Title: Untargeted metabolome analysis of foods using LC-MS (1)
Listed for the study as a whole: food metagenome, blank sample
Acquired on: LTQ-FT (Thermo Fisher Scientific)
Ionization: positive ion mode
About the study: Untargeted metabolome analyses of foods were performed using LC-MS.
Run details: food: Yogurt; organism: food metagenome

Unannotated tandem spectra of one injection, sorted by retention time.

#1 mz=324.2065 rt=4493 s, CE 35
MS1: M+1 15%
212.132 , 2
268.155 , 100

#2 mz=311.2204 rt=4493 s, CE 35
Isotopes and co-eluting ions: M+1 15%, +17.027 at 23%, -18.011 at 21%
195.094 , 2
197.002 , 2
223.016 , 2
237.114 , 2
253.148 , 4
255.193 , 3
267.141 , 2
275.129 , 13
283.210 , 3
293.146 , 100

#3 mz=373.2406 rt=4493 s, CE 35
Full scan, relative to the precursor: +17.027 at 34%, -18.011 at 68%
140.958 , 2
156.916 , 3
159.186 , 9
170.102 , 2
172.961 , 2
188.976 , 2
200.990 , 2
217.097 , 3
226.809 , 2
228.134 , 4
228.970 , 4
241.030 , 3
245.289 , 4
251.256 , 3
256.098 , 3
261.303 , 5
265.241 , 6
279.243 , 9
281.252 , 21
282.948 , 4
297.010 , 5
309.341 , 2
314.339 , 3
320.221 , 5
324.261 , 2
327.131 , 7
328.977 , 5
332.006 , 3
336.261 , 4
337.413 , 26
341.179 , 8
342.010 , 11
355.264 , 100
358.142 , 5

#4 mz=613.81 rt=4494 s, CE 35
193.111 , 11
251.265 , 19
291.327 , 13
323.216 , 52
359.217 , 13
371.430 , 22
465.306 , 25
495.010 , 20
503.289 , 11
511.223 , 46
527.224 , 25
537.836 , 23
549.352 , 58
550.310 , 15
555.581 , 11
572.273 , 13
575.690 , 25
576.622 , 42
577.388 , 48
594.723 , 54
595.344 , 100
595.999 , 15
596.685 , 18

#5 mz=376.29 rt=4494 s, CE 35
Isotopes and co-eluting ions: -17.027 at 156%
116.105 , 9
122.033 , 5
127.051 , 15
135.873 , 5
140.964 , 12
142.971 , 9
149.100 , 14
151.031 , 14
180.971 , 12
183.008 , 19
193.152 , 7
196.977 , 11
199.168 , 5
210.978 , 13
216.009 , 6
221.118 , 51
233.268 , 11
243.037 , 15
244.141 , 8
250.999 , 23
252.271 , 7
254.229 , 28
269.092 , 5
281.281 , 8
286.101 , 14
297.239 , 14
317.315 , 5
327.029 , 56
328.084 , 48
330.654 , 12
334.705 , 23
340.763 , 53
342.386 , 49
345.106 , 14
358.180 , 47
359.151 , 100

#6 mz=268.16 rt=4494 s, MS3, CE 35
212.040 , 100
252.244 , 4

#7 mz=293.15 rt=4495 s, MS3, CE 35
104.980 , 3
123.024 , 2
141.035 , 3
145.122 , 3
147.012 , 2
183.234 , 9
191.303 , 6
193.126 , 6
197.079 , 7
206.958 , 3
215.482 , 7
217.154 , 7
229.363 , 3
235.067 , 17
237.062 , 29
247.317 , 5
251.447 , 6
257.420 , 7
265.198 , 2
275.311 , 100

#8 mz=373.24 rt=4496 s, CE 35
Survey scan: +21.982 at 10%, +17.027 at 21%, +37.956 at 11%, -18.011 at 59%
117.100 , 2
142.828 , 3
159.050 , 4
175.179 , 4
179.217 , 3
195.141 , 2
199.171 , 4
214.938 , 3
221.156 , 4
224.966 , 3
227.215 , 4
229.222 , 3
255.260 , 4
256.308 , 3
257.273 , 5
265.218 , 7
269.153 , 2
289.081 , 3
297.723 , 2
299.367 , 6
315.057 , 14
327.026 , 6
328.150 , 6
329.087 , 4
337.274 , 6
338.147 , 4
341.173 , 10
342.183 , 14
355.189 , 100
356.343 , 10
364.397 , 10

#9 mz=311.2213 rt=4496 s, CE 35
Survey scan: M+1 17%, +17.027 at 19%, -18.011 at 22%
143.017 , 3
193.118 , 7
195.222 , 2
196.919 , 5
200.247 , 2
253.020 , 12
255.057 , 5
275.260 , 9
280.147 , 5
283.203 , 6
293.235 , 100

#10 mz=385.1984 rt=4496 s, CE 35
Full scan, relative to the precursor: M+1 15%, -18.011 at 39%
141.040 , 4
154.962 , 8
159.191 , 6
179.224 , 16
209.110 , 5
232.967 , 10
241.075 , 7
251.235 , 6
254.945 , 10
263.148 , 5
265.329 , 5
266.123 , 4
269.106 , 10
273.144 , 4
277.068 , 5
283.150 , 9
290.926 , 11
293.278 , 5
297.211 , 27
299.176 , 9
300.993 , 5
311.277 , 15
322.307 , 6
325.098 , 11
326.367 , 4
327.279 , 13
331.080 , 14
335.199 , 8
339.263 , 9
344.186 , 5
349.177 , 4
351.436 , 6
353.373 , 7
366.330 , 35
367.369 , 100
368.268 , 13

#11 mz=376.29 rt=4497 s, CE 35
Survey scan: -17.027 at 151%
110.935 , 10
112.997 , 11
136.955 , 11
139.126 , 5
149.122 , 12
156.097 , 9
166.979 , 7
168.996 , 4
193.249 , 30
211.087 , 7
226.986 , 7
233.185 , 19
249.177 , 12
250.177 , 7
261.284 , 6
262.970 , 3
273.225 , 28
277.234 , 17
287.119 , 11
291.231 , 5
308.753 , 7
313.052 , 35
315.813 , 6
321.358 , 29
323.078 , 4
327.179 , 65
328.109 , 28
332.075 , 14
335.286 , 6
341.298 , 100
353.331 , 8
358.255 , 77
359.220 , 64
362.809 , 8
367.318 , 9
368.990 , 11

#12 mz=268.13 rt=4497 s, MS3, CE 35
212.072 , 100
252.162 , 7

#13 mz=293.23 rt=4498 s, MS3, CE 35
141.010 , 4
147.028 , 6
153.022 , 6
154.670 , 3
157.243 , 4
171.120 , 2
179.000 , 4
191.163 , 3
193.265 , 8
197.233 , 9
203.418 , 3
207.262 , 4
215.323 , 5
219.215 , 4
233.374 , 2
235.202 , 11
237.051 , 24
239.293 , 8
246.800 , 7
247.424 , 8
251.250 , 10
257.042 , 11
275.240 , 100

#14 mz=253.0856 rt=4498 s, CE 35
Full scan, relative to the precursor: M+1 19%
123.074 , 3
130.011 , 2
146.980 , 4
151.076 , 100
151.981 , 6
167.138 , 3
169.141 , 3
179.141 , 3
188.890 , 3
194.962 , 3
197.126 , 4
207.053 , 6
209.123 , 2
217.168 , 6
225.089 , 16
235.191 , 30
238.096 , 18
239.243 , 7
244.012 , 3

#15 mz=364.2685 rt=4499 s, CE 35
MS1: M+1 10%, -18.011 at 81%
112.029 , 7
125.059 , 6
129.091 , 7
133.067 , 5
138.837 , 10
145.105 , 6
149.117 , 4
152.981 , 8
159.113 , 8
165.015 , 10
166.927 , 7
181.006 , 6
185.054 , 11
203.116 , 4
214.962 , 5
222.976 , 8
261.075 , 7
266.215 , 7
277.204 , 20
294.264 , 5
301.869 , 4
303.261 , 9
305.167 , 48
311.166 , 5
314.902 , 6
316.920 , 14
318.796 , 11
328.175 , 18
328.966 , 7
331.917 , 8
333.001 , 8
342.299 , 8
346.203 , 65
347.154 , 100
349.014 , 6
356.043 , 9

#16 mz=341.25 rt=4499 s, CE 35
247.267 , 3
299.288 , 3
305.259 , 4
323.270 , 100

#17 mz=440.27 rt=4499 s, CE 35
129.071 , 3
131.160 , 2
147.136 , 3
161.006 , 5
175.041 , 5
181.178 , 6
182.958 , 4
259.057 , 8
293.290 , 3
295.125 , 3
302.191 , 9
310.021 , 3
335.229 , 5
346.318 , 3
350.301 , 5
351.132 , 2
362.270 , 3
367.937 , 8
382.192 , 12
384.071 , 20
386.984 , 4
394.261 , 6
398.827 , 23
399.464 , 7
405.299 , 4
409.286 , 12
417.909 , 10
422.186 , 100
425.503 , 12
438.044 , 9

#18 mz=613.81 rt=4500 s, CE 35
233.045 , 34
288.032 , 23
295.096 , 24
308.949 , 20
340.939 , 31
343.027 , 17
395.277 , 24
398.035 , 9
399.448 , 89
407.729 , 46
417.477 , 14
427.394 , 31
430.348 , 21
437.536 , 30
450.870 , 63
452.483 , 8
493.320 , 15
508.095 , 61
510.719 , 58
525.634 , 21
527.841 , 8
538.012 , 23
539.143 , 63
541.351 , 38
556.423 , 26
558.734 , 22
567.577 , 23
577.764 , 63
595.367 , 100
596.382 , 80
597.709 , 7
605.558 , 41

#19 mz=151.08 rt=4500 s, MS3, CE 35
107.116 , 100
122.991 , 61

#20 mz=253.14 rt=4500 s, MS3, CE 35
91.088 , 31
151.150 , 100

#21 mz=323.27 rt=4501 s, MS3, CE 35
94.790 , 3
107.266 , 2
119.224 , 3
135.027 , 9
137.190 , 9
142.851 , 3
153.155 , 3
154.970 , 2
157.042 , 8
161.138 , 6
163.118 , 5
167.106 , 5
168.937 , 13
181.167 , 4
183.181 , 11
185.070 , 10
187.272 , 2
189.192 , 3
197.040 , 8
209.056 , 4
211.044 , 7
213.385 , 5
227.349 , 3
240.743 , 5
245.422 , 12
247.142 , 12
279.194 , 4
281.189 , 12
287.249 , 11
305.245 , 100

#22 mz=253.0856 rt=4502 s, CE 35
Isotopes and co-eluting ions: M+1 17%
102.980 , 4
128.983 , 14
140.967 , 2
147.012 , 3
150.949 , 100
151.848 , 4
155.080 , 2
161.158 , 2
167.099 , 9
179.035 , 3
180.079 , 2
195.106 , 4
197.140 , 8
207.211 , 2
217.231 , 8
225.238 , 16
234.085 , 6
235.218 , 25
238.001 , 31
239.150 , 4

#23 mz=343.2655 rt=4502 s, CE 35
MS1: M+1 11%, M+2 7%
307.186 , 3
325.247 , 100

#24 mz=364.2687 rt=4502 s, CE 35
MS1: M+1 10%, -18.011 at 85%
111.116 , 4
113.030 , 20
117.038 , 7
120.860 , 2
122.954 , 9
132.966 , 8
135.052 , 4
149.176 , 7
173.056 , 4
184.019 , 4
184.961 , 12
197.156 , 6
200.191 , 4
201.141 , 7
203.010 , 16
217.076 , 5
220.993 , 2
224.045 , 5
246.231 , 2
249.781 , 3
259.203 , 4
269.213 , 5
277.069 , 9
295.021 , 7
305.169 , 84
315.244 , 14
319.233 , 7
320.695 , 5
323.132 , 10
328.873 , 22
335.152 , 17
346.126 , 65
347.209 , 100
355.086 , 10

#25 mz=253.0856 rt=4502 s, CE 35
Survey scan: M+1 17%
128.890 , 8
141.132 , 3
150.924 , 100
152.055 , 18
194.121 , 5
195.114 , 4
197.119 , 2
197.965 , 4
207.070 , 3
208.266 , 3
210.104 , 3
211.188 , 6
212.062 , 5
217.264 , 5
225.158 , 16
226.216 , 4
235.029 , 11
236.057 , 12
237.180 , 8
238.088 , 12
239.101 , 12
240.055 , 2

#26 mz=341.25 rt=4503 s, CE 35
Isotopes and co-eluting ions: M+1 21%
143.056 , 2
186.994 , 2
305.211 , 5
323.287 , 100

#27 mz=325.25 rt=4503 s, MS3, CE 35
95.035 , 5
108.949 , 8
118.894 , 3
121.184 , 3
123.046 , 9
131.008 , 8
134.736 , 5
137.266 , 6
142.836 , 3
149.149 , 4
156.916 , 3
159.089 , 8
164.004 , 3
165.048 , 2
168.906 , 5
170.778 , 6
172.996 , 7
181.152 , 6
183.295 , 11
185.082 , 8
196.914 , 3
211.128 , 13
219.130 , 3
223.304 , 3
225.199 , 4
229.200 , 3
241.348 , 4
247.349 , 39
249.104 , 5
253.102 , 6
265.403 , 4
266.862 , 2
279.342 , 5
283.141 , 4
289.228 , 10
307.159 , 100

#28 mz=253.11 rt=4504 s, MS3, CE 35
141.052 , 13
151.058 , 100
167.054 , 5
182.176 , 13
197.263 , 7
224.993 , 35
238.310 , 22

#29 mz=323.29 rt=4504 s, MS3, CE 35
100.961 , 15
104.731 , 6
109.137 , 11
111.117 , 9
120.916 , 22
123.232 , 5
125.169 , 9
133.400 , 3
139.063 , 11
141.161 , 6
150.828 , 4
155.174 , 4
165.008 , 11
169.040 , 14
171.025 , 5
172.778 , 14
177.383 , 3
183.126 , 16
184.783 , 12
188.874 , 5
197.113 , 20
203.183 , 8
205.198 , 18
213.065 , 9
241.185 , 4
247.319 , 64
277.389 , 13
287.461 , 19
305.160 , 100
307.158 , 18
320.986 , 3

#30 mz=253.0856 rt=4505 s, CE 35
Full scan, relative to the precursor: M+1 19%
122.966 , 2
129.146 , 4
151.006 , 100
151.932 , 7
166.076 , 4
167.100 , 2
193.059 , 3
195.059 , 2
197.070 , 6
217.249 , 12
225.105 , 11
235.193 , 22
238.126 , 21
239.287 , 6

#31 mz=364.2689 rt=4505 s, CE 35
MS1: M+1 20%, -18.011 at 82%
112.969 , 7
125.081 , 6
138.942 , 3
145.145 , 4
152.861 , 7
161.167 , 8
177.132 , 6
183.229 , 4
187.143 , 10
191.127 , 3
195.066 , 2
203.020 , 15
245.211 , 4
266.307 , 5
275.158 , 9
275.854 , 4
277.308 , 8
295.186 , 18
298.984 , 4
300.300 , 6
302.179 , 7
305.151 , 100
312.360 , 3
315.199 , 17
318.145 , 3
321.356 , 3
323.037 , 7
329.025 , 14
330.141 , 12
333.078 , 16
336.413 , 4
346.208 , 60
347.226 , 51
355.019 , 6

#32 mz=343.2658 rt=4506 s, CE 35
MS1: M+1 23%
307.281 , 4
325.271 , 100

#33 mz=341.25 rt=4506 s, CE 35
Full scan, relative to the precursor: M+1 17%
135.102 , 2
245.249 , 4
247.206 , 5
295.298 , 2
299.310 , 3
305.183 , 5
323.289 , 100

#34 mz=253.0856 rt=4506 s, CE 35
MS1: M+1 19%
119.059 , 12
125.016 , 28
130.032 , 24
147.038 , 5
151.060 , 90
152.125 , 94
154.152 , 21
167.089 , 4
177.077 , 6
178.865 , 20
185.052 , 15
194.059 , 19
194.935 , 13
198.026 , 33
206.184 , 6
210.049 , 4
211.021 , 15
213.161 , 6
214.235 , 25
218.196 , 27
226.109 , 5
235.095 , 100
236.162 , 61
237.077 , 44
238.216 , 16
239.011 , 17

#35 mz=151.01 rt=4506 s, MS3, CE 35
90.972 , 100

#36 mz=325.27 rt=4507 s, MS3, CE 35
94.988 , 4
114.956 , 3
121.201 , 2
123.246 , 2
135.196 , 5
137.155 , 2
153.220 , 3
157.029 , 8
158.793 , 5
165.144 , 4
167.189 , 3
169.152 , 11
171.063 , 6
173.031 , 3
181.334 , 4
183.104 , 10
184.920 , 4
195.284 , 3
197.262 , 6
198.922 , 6
207.212 , 4
211.046 , 16
225.315 , 8
228.998 , 4
239.148 , 3
240.177 , 5
247.249 , 37
249.246 , 2
271.457 , 2
279.525 , 3
297.425 , 4
307.340 , 100

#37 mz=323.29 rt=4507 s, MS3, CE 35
118.915 , 5
121.089 , 7
124.921 , 3
133.088 , 4
135.069 , 7
140.887 , 4
148.967 , 6
156.932 , 7
163.156 , 6
165.042 , 12
167.113 , 7
168.770 , 10
173.385 , 5
177.128 , 3
180.601 , 3
183.092 , 36
192.968 , 6
197.133 , 12
199.220 , 6
209.023 , 7
211.130 , 5
223.188 , 3
225.106 , 4
245.227 , 13
247.299 , 29
249.233 , 9
253.281 , 6
277.031 , 18
281.254 , 16
285.459 , 8
287.302 , 16
288.296 , 6
294.683 , 4
295.290 , 16
305.205 , 100
307.503 , 3

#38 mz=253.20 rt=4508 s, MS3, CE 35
117.009 , 6
151.038 , 100
182.010 , 12
197.206 , 7
225.135 , 8
238.286 , 14

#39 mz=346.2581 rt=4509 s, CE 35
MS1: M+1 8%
136.978 , 8
149.086 , 5
155.919 , 4
159.086 , 4
165.087 , 8
169.045 , 14
170.867 , 8
177.170 , 4
178.893 , 6
191.093 , 6
197.105 , 12
198.982 , 7
207.189 , 9
211.251 , 16
213.260 , 9
223.086 , 19
224.838 , 11
235.118 , 14
238.033 , 5
239.123 , 4
241.072 , 39
245.172 , 11
248.231 , 8
251.258 , 6
252.997 , 11
255.132 , 4
257.053 , 5
262.264 , 7
265.317 , 20
275.301 , 56
293.273 , 100
297.062 , 35
311.186 , 13
328.173 , 91
328.995 , 46
331.923 , 11

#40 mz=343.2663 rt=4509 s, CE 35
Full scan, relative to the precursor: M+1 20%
307.262 , 4
325.239 , 100
